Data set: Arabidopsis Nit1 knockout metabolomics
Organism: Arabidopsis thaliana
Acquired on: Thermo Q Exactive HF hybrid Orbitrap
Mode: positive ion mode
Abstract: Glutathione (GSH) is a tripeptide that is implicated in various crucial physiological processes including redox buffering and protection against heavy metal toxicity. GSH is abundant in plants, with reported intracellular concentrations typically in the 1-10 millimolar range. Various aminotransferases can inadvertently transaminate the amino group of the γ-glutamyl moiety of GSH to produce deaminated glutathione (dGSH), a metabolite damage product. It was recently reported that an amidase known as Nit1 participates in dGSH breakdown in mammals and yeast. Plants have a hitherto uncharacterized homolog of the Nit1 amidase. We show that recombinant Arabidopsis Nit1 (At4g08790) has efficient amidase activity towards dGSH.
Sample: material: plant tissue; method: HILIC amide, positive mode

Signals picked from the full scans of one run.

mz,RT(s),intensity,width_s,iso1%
100.0758,443,5.4e6,6,-
380.0776,443,4.5e6,3,19
379.0826,443,3.4e6,3,-
492.1483,443,3.1e6,3,26
397.0747,443,2.5e6,5,17
160.0969,443,2.1e6,4,12
248.0322,443,2.0e6,3,-
147.1130,443,1.7e6,7,-
111.0554,443,1.3e6,3,-
405.1165,443,2.7e6,5,18
363.0693,443,1.5e6,3,-
465.1198,443,1.3e6,3,28
118.0864,444,5.9e6,7,6
123.0669,444,5.4e6,3,-
237.0848,444,3.2e6,3,9
215.1025,444,2.0e6,4,12
319.0794,444,1.3e6,3,-
212.1761,445,6.6e6,3,12
85.0286,445,2.9e6,9,-
116.0707,445,2.5e6,3,-
127.0391,445,2.5e6,11,5
208.0640,445,1.6e6,2,-
234.0200,445,5.3e6,9,-
305.1211,445,3.4e6,3,15
242.0427,445,3.3e6,6,11
246.0200,445,3.2e6,3,4
383.1166,445,1.3e6,6,12
553.1802,446,5.4e6,2,27
359.0856,446,1.9e6,2,-
537.2066,446,1.2e6,2,27
198.0975,446,6.3e6,12,7
130.0501,446,2.0e6,3,-
263.1429,446,1.8e6,2,15
72.0445,446,6.3e6,2,2
145.0497,446,4.4e6,11,8
116.0708,446,3.7e6,4,5
291.1666,446,3.0e6,9,-
319.1405,446,1.6e6,2,-
249.0373,446,1.6e6,9,-
236.0567,447,7.3e6,3,8
124.0871,447,4.1e6,2,7
274.0125,447,2.4e6,3,-
244.0795,447,2.3e6,9,-
283.1326,447,1.8e6,3,-
289.9866,447,1.6e6,3,-
218.0544,447,1.4e6,6,-
356.1568,447,1.4e6,2,-
163.0603,447,1.4e6,12,-
201.1713,447,5.1e6,3,11
72.0446,448,6.1e6,2,2
134.0813,448,3.7e6,5,6
319.1004,448,1.1e7,3,11
339.0482,448,4.8e6,3,13
240.1345,448,2.5e6,3,14
314.1449,448,2.3e6,5,11
323.0742,448,1.7e6,3,13
349.0901,448,4.9e6,2,14
334.1800,448,2.3e6,3,22
147.0896,449,4.9e6,2,-
74.0965,449,3.1e6,3,-
86.0602,449,1.9e6,3,-
394.2012,449,1.9e6,4,19
128.0820,449,1.8e6,2,-
333.1160,449,1.6e6,3,-
277.1220,449,5.7e6,3,11
527.9837,449,1.3e6,4,-
199.1808,450,2.2e6,3,10
286.1500,450,2.8e6,6,11
204.0870,450,2.7e6,3,-
284.0624,450,2.0e6,3,-
96.0809,450,1.5e6,1,-
237.0873,450,1.2e6,2,-
240.1268,451,7.9e6,3,11
490.0279,451,7.7e6,3,16
142.0687,451,7.6e6,2,7
378.1399,451,6.6e6,2,18
246.1339,451,4.6e6,3,12
158.0814,451,3.9e6,3,10
410.0709,451,3.9e6,3,15
149.0632,451,3.2e6,3,-
196.0641,451,3.0e6,3,-
310.1288,451,2.9e6,3,13
192.0513,451,2.7e6,3,-
97.0888,451,2.5e6,2,-
474.0539,451,2.4e6,4,15
515.2244,451,2.4e6,2,31
339.0934,451,2.3e6,2,15
219.1342,451,2.2e6,3,5
497.1298,451,2.2e6,2,17
394.0969,451,2.0e6,3,17
472.2005,451,1.9e6,3,20
199.0603,451,1.9e6,2,-
143.0766,451,1.3e6,3,-
398.2290,451,1.8e6,2,-
176.0919,451,1.6e6,3,-
176.0742,451,1.4e6,3,-
146.0818,451,1.3e6,5,-
280.1758,451,7.9e6,2,12
220.0641,451,6.1e6,2,-
217.1186,451,2.3e6,2,6
